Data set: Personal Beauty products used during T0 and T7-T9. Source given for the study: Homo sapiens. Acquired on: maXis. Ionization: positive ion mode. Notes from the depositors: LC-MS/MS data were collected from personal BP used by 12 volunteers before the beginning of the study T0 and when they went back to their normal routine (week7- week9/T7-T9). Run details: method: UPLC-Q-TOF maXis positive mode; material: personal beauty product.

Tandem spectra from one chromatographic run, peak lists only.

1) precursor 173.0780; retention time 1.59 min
173.0784=1.000  154.1279=0.299

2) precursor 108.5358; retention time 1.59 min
98.5095=1.000  89.9636=0.295  89.5060=0.492

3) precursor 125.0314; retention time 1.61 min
105.9366=1.000

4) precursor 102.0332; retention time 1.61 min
97.0326=0.453  93.1191=0.233  88.0229=0.507  85.0307=0.353  79.0168=1.000

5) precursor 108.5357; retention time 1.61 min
98.5108=1.000  89.5041=0.401  87.0053=0.443

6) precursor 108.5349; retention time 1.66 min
98.6765=0.046  98.5116=1.000  96.0091=0.344  90.9468=0.225

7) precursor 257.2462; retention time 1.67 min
242.2192=0.179  239.1483=1.000  238.1891=0.316  238.1646=0.231  234.9541=0.376  229.0406=0.487  202.1918=0.239  183.1735=0.547  167.1440=0.496  129.0924=0.470  129.0518=0.291  121.0300=0.564  103.0750=0.342

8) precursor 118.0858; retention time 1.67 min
118.0874=1.000  117.9680=0.107

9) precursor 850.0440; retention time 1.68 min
818.2413=0.420  808.9758=0.330  807.9955=1.000  788.8767=0.447  713.0035=0.303  695.9764=0.420  676.0358=0.420  675.9715=0.571  675.7608=0.384  675.3991=0.303  640.7191=0.303  635.9526=0.303  563.9577=0.303  543.9467=0.348  483.9635=0.411  431.9530=0.589  426.7522=0.330  412.9358=0.402  328.9662=0.455  317.9474=0.500  276.9816=0.357  249.1647=0.348  248.9106=0.366  247.9330=0.554  238.9722=0.384  200.0970=0.544  175.9889=0.330  142.0512=0.491

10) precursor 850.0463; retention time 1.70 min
850.0563=0.496  808.9897=1.000  808.1388=0.330  808.0049=0.922  807.5286=0.435  806.0548=0.383  801.3489=0.322  788.2791=0.348  750.6510=0.383  693.9899=0.391  675.9763=0.383  672.7458=0.330  598.8694=0.365  563.9575=0.330  558.8092=0.339  543.9743=0.417  504.9285=0.313  487.1304=0.313  451.9426=0.365  393.1534=0.530  320.9211=0.426  315.9299=0.400  292.9234=0.409  281.8864=0.339  248.9105=0.383  245.0116=0.356  212.9108=0.452  155.9893=0.722

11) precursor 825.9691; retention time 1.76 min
825.9568=1.000  822.0209=0.314  821.8101=0.488  720.5980=0.430  711.9576=0.240  696.9412=0.372  695.1790=0.240  693.9373=0.380  659.1356=0.248  651.4462=0.397  635.9872=0.372  606.8449=0.488  581.9247=0.380  559.9374=0.322  545.3056=0.289  508.9971=0.537  449.9035=0.273  433.9400=0.314  415.2454=0.264  337.8958=0.397  335.9034=0.306  330.9991=0.496  309.0351=0.355  265.9017=0.347  263.8924=0.198  261.9068=0.446  246.9197=0.248  140.0701=0.430

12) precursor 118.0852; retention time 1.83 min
118.0864=1.000  98.9097=0.165

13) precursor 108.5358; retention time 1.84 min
99.0343=0.151  96.0110=1.000  90.9512=0.835  87.0016=0.822

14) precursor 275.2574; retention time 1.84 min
255.1753=0.648  247.0823=0.817  235.1522=0.451  150.1409=0.521  125.0920=0.803  107.0705=1.000  89.0589=0.817

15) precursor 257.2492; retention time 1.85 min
241.1560=0.500  239.1474=0.557  238.2229=0.455  235.9944=0.409  191.1691=0.352  139.1447=0.534  125.9942=0.670  107.0833=0.523  103.0770=1.000  97.0972=0.511  89.0608=0.602  85.1003=0.614

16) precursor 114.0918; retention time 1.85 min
114.0909=1.000  82.3229=0.193

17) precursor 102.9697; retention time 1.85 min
97.0280=0.897  91.0283=1.000  88.0240=0.897  84.9573=0.795

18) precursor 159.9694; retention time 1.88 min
159.9722=1.000  143.9959=0.549  142.9672=0.478  141.9543=0.432  133.0709=0.387  125.1009=0.441  114.0815=0.081  112.9568=0.469  88.9333=0.423

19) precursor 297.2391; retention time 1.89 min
297.2407=1.000  289.0644=0.391  278.0911=0.482  275.2573=0.436  274.9111=0.127  273.8869=0.464  263.1568=0.282  261.1901=0.527  257.2529=0.482  245.9181=0.336  240.2338=0.300  239.2827=0.482  239.2352=0.909  221.0573=0.473  219.9680=0.436  201.1642=0.591  199.8833=0.391  182.0854=0.273  141.0932=0.600  137.1330=0.464  125.1299=0.491  109.1026=0.391

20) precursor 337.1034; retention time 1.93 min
337.1004=1.000  319.2808=0.241  291.1320=0.282  278.0711=0.116  234.9297=0.116  224.0615=0.065  221.9863=0.236  140.9987=0.315

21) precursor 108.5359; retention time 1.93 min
98.5119=1.000  97.5070=0.123  96.0130=0.212  90.2939=0.025

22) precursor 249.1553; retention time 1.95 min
249.1573=1.000  233.1475=0.389  226.9214=0.341  223.1430=0.103  191.0234=0.333  125.0853=0.278

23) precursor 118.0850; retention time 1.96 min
118.0843=1.000  117.9355=0.305

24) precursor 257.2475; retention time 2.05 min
245.1362=0.887  239.1476=0.758  233.9892=1.000  218.0322=0.629  201.1783=0.742  164.1556=0.838  129.0902=0.919

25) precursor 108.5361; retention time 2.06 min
99.5315=0.453  99.5117=0.352  98.7813=0.107  98.5122=1.000  97.5129=0.749  87.0053=0.478

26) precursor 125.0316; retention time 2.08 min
92.5215=0.969  89.5192=1.000  88.9501=0.769

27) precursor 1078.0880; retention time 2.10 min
1076.3055=0.094  984.4877=0.118  943.9821=0.080  921.9888=0.086  915.5051=0.045  892.6479=0.021  748.3433=0.112  742.1673=0.064  734.8901=0.096  719.4299=0.107  578.7065=0.083  492.2068=0.086  468.8290=0.128  451.9510=0.123  279.1163=0.088  227.1609=0.163  207.0601=0.107  158.0844=0.086  157.0820=1.000  157.0488=0.158  154.0932=0.147  125.0320=0.139  116.0262=0.072

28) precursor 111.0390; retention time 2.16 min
100.0279=0.557  100.0081=0.419  97.0286=0.645  96.0071=0.532  91.0283=0.516  90.0070=0.581  88.0211=0.911  87.0220=0.548  87.0006=1.000

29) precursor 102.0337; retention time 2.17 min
99.9882=0.158  99.9584=0.133  97.0315=0.326  91.0283=0.209  90.9032=0.082  88.0226=1.000  79.0162=0.311

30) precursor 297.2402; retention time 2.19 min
297.2432=1.000  285.9194=0.547  282.0167=0.082  275.2605=0.553  258.2553=0.258  257.2819=0.453  252.2347=0.126  238.9998=0.164  211.0642=0.251  205.0768=0.182  192.9875=0.371  167.9340=0.283

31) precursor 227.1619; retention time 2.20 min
227.1646=0.313  209.1853=0.324  205.0284=0.227  169.0410=0.216  167.9778=0.195  161.9698=0.249  157.9770=0.351  151.0388=1.000  149.0613=0.265  105.0312=0.389

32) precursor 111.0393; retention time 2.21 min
108.9594=0.277  106.0878=0.692  106.0141=1.000  99.0145=0.877  96.0071=0.831

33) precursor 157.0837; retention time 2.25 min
157.0838=1.000  139.0697=0.140  130.0269=0.337  125.0387=0.280  121.0278=0.440  117.9766=0.244  115.0518=0.078  102.9801=0.285  95.9721=0.202

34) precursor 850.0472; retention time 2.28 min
850.0416=0.126  811.8961=0.195  809.2643=0.112  808.9941=0.177  807.9988=1.000  795.3055=0.123  778.9693=0.112  676.9655=0.188  675.9750=0.130  673.7727=0.130  655.9705=0.162  596.7311=0.090  550.9284=0.191  531.2024=0.144  523.9650=0.159  482.2201=0.177  423.9765=0.116  416.9245=0.119  414.9582=0.144  392.9605=0.152  342.9320=0.148  340.9212=0.227  331.2020=0.116  320.9178=0.191  317.9439=0.141  315.9336=0.087  299.9328=0.177  239.0909=0.242

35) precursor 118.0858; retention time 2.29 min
118.0848=1.000  117.9788=0.146  117.0930=0.218  116.9640=0.160

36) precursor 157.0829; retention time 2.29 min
157.0808=1.000  139.0744=0.249  137.0492=0.190  126.0545=0.263  98.0319=0.244

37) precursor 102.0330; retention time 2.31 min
97.1364=0.130  97.0267=1.000  88.0413=0.183  88.0209=0.756  87.9685=0.496

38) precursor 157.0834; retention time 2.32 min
157.0840=1.000  140.0208=0.137

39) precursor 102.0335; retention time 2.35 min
99.9962=0.396  97.0269=0.416  88.0228=0.389  79.0185=1.000

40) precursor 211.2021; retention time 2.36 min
207.0603=0.604  195.1160=1.000  194.1049=0.270  192.9462=0.360  175.0986=0.522  162.0053=0.541  125.9853=0.324

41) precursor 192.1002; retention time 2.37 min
192.1022=1.000  183.1708=0.060  172.9757=0.182  170.1776=0.098  169.9702=0.137  140.9539=0.197  133.0617=0.200  132.9494=0.151  90.9013=0.197

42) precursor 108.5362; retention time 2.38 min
98.5102=1.000  89.5041=0.231  87.0035=0.314

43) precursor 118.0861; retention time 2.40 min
118.0838=1.000  107.5157=0.281

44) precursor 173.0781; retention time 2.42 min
173.0801=1.000  149.1438=0.507  145.0427=0.343  137.0934=0.800  131.9267=0.379  128.0195=0.550  102.9700=0.322

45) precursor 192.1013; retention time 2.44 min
192.1016=1.000  174.0853=0.185  167.9855=0.128  157.9595=0.114  148.9812=0.199  148.0339=0.249  133.9598=0.224  117.1102=0.231  116.9661=0.238

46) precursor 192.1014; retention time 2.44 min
192.1016=1.000  181.0782=0.174  180.9498=0.146  176.0337=0.114  170.8240=0.161  165.0636=0.120  149.9753=0.152  144.9829=0.177  135.0966=0.180  133.1489=0.218  129.9771=0.177  107.0586=0.123

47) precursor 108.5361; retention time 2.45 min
98.5113=1.000  98.0141=0.364  97.5173=0.354  87.0035=0.313

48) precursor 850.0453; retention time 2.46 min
850.0545=0.282  830.3585=0.352  808.9966=0.613  808.0635=0.268  808.0009=1.000  790.7931=0.380  778.6031=0.310  676.9913=0.514  675.9730=0.268  614.0016=0.303  612.3525=0.275  582.9806=0.296  547.8669=0.268  543.9502=0.282  504.9689=0.317  460.9895=0.486  451.9682=0.296  442.1452=0.324  431.9507=0.296  389.0688=0.521  368.9989=0.253  366.9815=0.275  318.9229=0.408  301.2119=0.366  299.9194=0.282  295.1906=0.416  226.9155=0.331  171.0605=0.324

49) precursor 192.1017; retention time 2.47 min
192.1036=1.000  173.9745=0.131  167.9545=0.104  163.0698=0.169  156.8547=0.104  151.9367=0.112  146.9933=0.104  145.0020=0.119  126.9264=0.116

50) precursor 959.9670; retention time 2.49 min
959.9692=1.000  957.9906=0.644  957.9356=0.208  947.0025=0.165  946.8924=0.123  872.2220=0.114  837.1953=0.123  822.8997=0.186  821.3436=0.157  808.4332=0.250  801.4450=0.140  798.0550=0.216  727.8371=0.144  727.3920=0.119  726.9578=0.114  725.1365=0.114  713.0248=0.195  674.9601=0.161  649.2010=0.140  635.8274=0.114  631.1291=0.127  601.9289=0.195  569.0680=0.169  501.1923=0.148  499.6714=0.254  488.7555=0.169  429.8132=0.195  404.4120=0.114

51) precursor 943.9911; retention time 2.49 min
943.9932=1.000  941.0959=0.238  928.3628=0.128  902.0040=0.123  887.0031=0.055  883.8265=0.174  837.1148=0.166  821.2524=0.111  706.4471=0.111  699.5159=0.123  687.0737=0.106  663.2922=0.111  650.9141=0.170  618.8832=0.060  618.1119=0.179  576.3088=0.187  575.8602=0.047  573.2870=0.145  531.1887=0.260  451.2374=0.174  330.9633=0.132  289.7239=0.106
